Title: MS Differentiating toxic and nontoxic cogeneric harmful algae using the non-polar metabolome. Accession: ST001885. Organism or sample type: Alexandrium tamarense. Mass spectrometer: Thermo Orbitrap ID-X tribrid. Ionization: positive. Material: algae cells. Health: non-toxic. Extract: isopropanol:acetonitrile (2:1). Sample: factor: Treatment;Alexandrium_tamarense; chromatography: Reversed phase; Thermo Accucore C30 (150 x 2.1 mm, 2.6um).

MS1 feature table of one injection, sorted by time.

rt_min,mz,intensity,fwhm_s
1.27,271.144,2.1e6,4
1.27,390.264,4.2e5,4
1.28,436.306,4.7e5,14
1.28,361.342,4.4e5,3
1.28,528.374,3.8e5,2
1.32,720.417,2.0e6,3
1.32,1069.716,1.0e6,4
1.32,351.253,7.1e5,3
1.32,460.327,5.1e5,3
1.32,1091.698,4.2e5,4
1.32,1086.743,4.2e5,4
1.32,1371.691,3.9e5,3
1.33,304.285,8.5e5,8
1.33,552.411,7.8e5,4
1.33,492.353,6.2e5,3
1.33,304.140,5.8e5,3
1.33,675.359,5.8e5,3
1.33,1366.736,5.2e5,3
1.33,596.437,5.0e5,4
1.33,513.306,4.1e5,3
1.33,304.300,2.8e6,3
1.33,508.384,8.5e5,4
1.33,594.364,4.1e5,4
1.34,354.984,1.6e6,4
1.34,464.358,8.5e5,4
1.34,958.552,5.5e5,4
1.35,448.327,9.3e5,3
1.37,536.254,5.7e5,3
1.38,877.468,5.9e5,3
1.40,492.353,2.7e6,4
1.40,388.285,5.4e5,9
1.40,325.237,4.2e5,3
1.40,370.295,4.0e5,3
1.40,307.227,4.0e5,3
1.40,423.253,3.9e5,3
1.41,802.422,3.9e5,4
1.42,500.335,1.7e6,3
1.42,514.350,1.3e6,3
1.43,458.288,3.3e6,3
1.43,413.230,1.1e6,3
